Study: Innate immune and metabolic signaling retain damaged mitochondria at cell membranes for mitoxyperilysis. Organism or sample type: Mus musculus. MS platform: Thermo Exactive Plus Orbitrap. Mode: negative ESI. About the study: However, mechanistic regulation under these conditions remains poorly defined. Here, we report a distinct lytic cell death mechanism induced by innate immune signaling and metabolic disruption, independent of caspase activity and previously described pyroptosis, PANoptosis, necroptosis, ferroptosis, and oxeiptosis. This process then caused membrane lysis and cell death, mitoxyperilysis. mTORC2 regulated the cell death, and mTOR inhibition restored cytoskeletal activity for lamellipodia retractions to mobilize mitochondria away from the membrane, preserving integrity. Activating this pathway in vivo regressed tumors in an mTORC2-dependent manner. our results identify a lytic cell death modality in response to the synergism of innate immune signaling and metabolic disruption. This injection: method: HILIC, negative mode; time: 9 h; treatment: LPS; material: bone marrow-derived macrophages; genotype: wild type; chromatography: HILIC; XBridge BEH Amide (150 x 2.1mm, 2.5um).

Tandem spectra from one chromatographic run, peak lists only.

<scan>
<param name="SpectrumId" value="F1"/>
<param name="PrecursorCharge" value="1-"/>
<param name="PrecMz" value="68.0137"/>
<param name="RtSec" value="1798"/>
<mz>68.0138 50.0030 65.9981</mz>
<intensity>999 525 32</intensity>
</scan>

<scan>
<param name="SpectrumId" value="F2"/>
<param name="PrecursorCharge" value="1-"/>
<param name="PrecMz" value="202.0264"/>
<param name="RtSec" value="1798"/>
<mz>59.0133 60.0166 202.0268 158.0362</mz>
<intensity>999 121 98 57</intensity>
</scan>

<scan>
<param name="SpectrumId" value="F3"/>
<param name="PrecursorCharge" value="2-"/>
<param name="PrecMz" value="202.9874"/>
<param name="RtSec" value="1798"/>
<mz>59.0133 174.9927 159.0333 160.9771</mz>
<intensity>999 203 80 75</intensity>
</scan>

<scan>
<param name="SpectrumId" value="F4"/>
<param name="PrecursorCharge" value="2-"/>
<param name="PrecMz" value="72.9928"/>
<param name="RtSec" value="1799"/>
<mz>72.9928 80.8199 89.7391 66.9260 62.1453 59.3476 89.0991 50.5962</mz>
<intensity>999 12 11 10 10 9 9 8</intensity>
</scan>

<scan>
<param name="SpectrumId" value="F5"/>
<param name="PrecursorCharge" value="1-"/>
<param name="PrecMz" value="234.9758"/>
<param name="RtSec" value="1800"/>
<mz>59.0133 131.9728 175.9626</mz>
<intensity>999 98 68</intensity>
</scan>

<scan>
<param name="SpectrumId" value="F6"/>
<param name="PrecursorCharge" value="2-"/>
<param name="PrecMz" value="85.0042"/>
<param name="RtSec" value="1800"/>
<mz>85.0042 57.9929 71.8183 57.8424 67.0492 60.5466 69.6693 92.3350 50.4620 56.4673</mz>
<intensity>999 83 11 11 10 10 10 10 9 9</intensity>
</scan>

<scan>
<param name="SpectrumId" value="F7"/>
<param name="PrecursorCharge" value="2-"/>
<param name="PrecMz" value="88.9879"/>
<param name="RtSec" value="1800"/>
<mz>59.0133 60.9925 88.9879 91.6334 82.1590 60.5606 63.7793 65.7113 82.6174 77.6189</mz>
<intensity>999 413 245 95 67 60 60 54 52 52</intensity>
</scan>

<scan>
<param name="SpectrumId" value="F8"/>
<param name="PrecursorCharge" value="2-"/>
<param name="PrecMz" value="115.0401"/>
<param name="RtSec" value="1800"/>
<mz>71.0499 115.0401 97.0295 71.0134 59.0133</mz>
<intensity>999 640 158 146 143</intensity>
</scan>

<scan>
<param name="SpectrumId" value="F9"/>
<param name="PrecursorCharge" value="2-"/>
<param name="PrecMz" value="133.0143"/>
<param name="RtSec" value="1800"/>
<mz>115.0038 133.0144 71.0135 72.9928 89.0242 59.0133</mz>
<intensity>999 444 430 91 90 87</intensity>
</scan>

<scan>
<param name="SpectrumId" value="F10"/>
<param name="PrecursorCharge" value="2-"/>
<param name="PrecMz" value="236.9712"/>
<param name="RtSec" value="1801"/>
<mz>194.9819 59.0133 176.9713 78.9588 177.9579 133.9681</mz>
<intensity>999 708 193 107 76 56</intensity>
</scan>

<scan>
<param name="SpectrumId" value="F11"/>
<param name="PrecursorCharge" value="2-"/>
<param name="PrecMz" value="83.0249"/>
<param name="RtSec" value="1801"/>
<mz>83.0248 65.0141 81.0345 77.6409 75.0154 89.0509 62.8941 63.4546 77.9265</mz>
<intensity>999 75 55 45 43 43 42 41 39</intensity>
</scan>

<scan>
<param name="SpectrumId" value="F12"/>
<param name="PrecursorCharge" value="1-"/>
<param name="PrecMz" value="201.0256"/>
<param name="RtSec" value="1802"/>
<mz>59.0133 157.0358 201.0257</mz>
<intensity>999 98 70</intensity>
</scan>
